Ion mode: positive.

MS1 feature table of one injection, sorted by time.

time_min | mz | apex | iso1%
18.72 | 139.969 | 3.6e1 | -
18.72 | 163.947 | 1.2e1 | -
18.75 | 160.996 | 1.7e1 | -
18.76 | 408.798 | 1.4e1 | -
18.77 | 218.871 | 4.8e0 | -
18.78 | 143.964 | 3.7e1 | -
18.79 | 453.790 | 9.1e0 | -
18.80 | 149.952 | 1.1e1 | -
18.80 | 220.042 | 1.0e1 | -
18.80 | 107.076 | 6.1e0 | -
18.81 | 128.953 | 2.4e1 | -
18.82 | 100.939 | 1.4e1 | -
18.82 | 135.951 | 2.7e1 | -
18.83 | 143.966 | 3.5e1 | -
18.84 | 145.934 | 2.0e1 | -
18.84 | 163.942 | 1.3e1 | -
18.86 | 117.940 | 3.1e1 | -
18.86 | 246.874 | 1.3e1 | -
18.86 | 107.956 | 1.1e1 | -
18.86 | 125.969 | 4.1e0 | -
18.87 | 130.008 | 5.1e0 | -
18.88 | 186.963 | 2.1e1 | -
18.88 | 236.948 | 5.1e0 | -
18.89 | 258.897 | 2.6e1 | -
18.90 | 139.969 | 2.7e1 | -
18.90 | 136.952 | 4.1e0 | -
18.91 | 143.968 | 3.5e1 | -
18.91 | 100.941 | 1.5e1 | -
18.91 | 451.792 | 4.1e0 | -
18.91 | 149.028 | 3.3e0 | -
18.91 | 151.957 | 3.0e0 | -
18.92 | 100.935 | 1.4e1 | -
18.92 | 133.959 | 4.5e0 | -
18.93 | 201.013 | 1.8e1 | -
18.95 | 155.011 | 2.5e1 | -
18.95 | 174.052 | 4.1e0 | -
18.96 | 246.875 | 1.9e1 | -
18.97 | 128.954 | 2.2e1 | -
18.97 | 201.018 | 1.4e1 | -
18.98 | 512.830 | 4.1e0 | -
18.98 | 114.966 | 9.1e0 | -
18.98 | 163.937 | 7.1e0 | -
18.98 | 156.018 | 5.4e0 | -
18.99 | 163.962 | 6.1e0 | -
19.00 | 159.977 | 1.8e1 | -
19.01 | 256.859 | 4.1e0 | -
19.02 | 281.069 | 7.1e0 | -
19.03 | 117.940 | 3.7e1 | -
19.03 | 142.966 | 2.6e1 | -
19.03 | 137.970 | 5.1e0 | -
19.04 | 185.992 | 1.6e1 | -
19.04 | 470.837 | 5.1e0 | -
19.04 | 128.958 | 2.6e1 | -
19.04 | 453.810 | 6.1e0 | -
19.04 | 115.942 | 4.1e0 | -
19.05 | 145.972 | 2.3e1 | -
19.05 | 100.936 | 1.4e1 | -
19.06 | 135.951 | 3.8e1 | -
19.06 | 155.008 | 2.1e1 | -
19.06 | 303.891 | 7.1e0 | -
19.07 | 161.000 | 2.0e1 | -
19.08 | 174.048 | 4.1e0 | -
19.09 | 163.947 | 1.5e1 | -
19.10 | 158.970 | 4.1e1 | -
19.10 | 139.973 | 2.1e1 | -
19.10 | 116.950 | 8.1e0 | -
19.10 | 262.867 | 7.1e0 | -
19.11 | 155.008 | 2.7e1 | -
19.11 | 414.761 | 4.1e0 | -
19.12 | 155.003 | 2.4e1 | -
19.12 | 115.965 | 7.1e0 | -
19.13 | 142.968 | 2.7e1 | -
19.13 | 111.973 | 8.1e0 | -
19.14 | 128.958 | 2.6e1 | -
19.15 | 160.997 | 2.0e1 | -
19.15 | 135.954 | 4.1e1 | -
19.15 | 106.996 | 4.1e0 | -
19.17 | 107.954 | 1.4e1 | -
19.18 | 408.794 | 1.2e1 | -
19.19 | 140.959 | 7.1e0 | -
19.20 | 112.957 | 5.1e0 | -
19.21 | 130.974 | 2.5e1 | -
19.23 | 103.969 | 3.5e0 | -
19.24 | 100.936 | 1.4e1 | -
19.25 | 143.967 | 3.8e1 | -
19.25 | 111.979 | 4.1e0 | -
19.29 | 141.006 | 7.1e0 | -
19.29 | 137.966 | 5.1e0 | -
19.30 | 128.034 | 7.1e0 | -
19.31 | 160.994 | 1.6e1 | -
19.31 | 159.972 | 1.1e1 | -
19.31 | 280.871 | 5.3e0 | -
19.31 | 414.741 | 4.1e0 | -
19.32 | 114.971 | 1.0e1 | -
19.32 | 453.793 | 9.1e0 | -
19.33 | 142.974 | 2.0e1 | -
19.34 | 112.960 | 4.1e0 | -
19.36 | 163.946 | 1.5e1 | -
19.36 | 297.093 | 7.1e0 | -
19.36 | 135.952 | 3.2e1 | -
19.36 | 161.000 | 1.4e1 | -
19.36 | 263.875 | 7.1e0 | -
19.36 | 111.973 | 5.6e0 | -
19.36 | 139.028 | 5.1e0 | -
19.37 | 128.955 | 2.3e1 | -
19.37 | 115.952 | 4.3e0 | -
19.39 | 159.973 | 1.3e1 | -
19.42 | 195.920 | 6.8e0 | -
19.46 | 111.976 | 6.5e0 | -
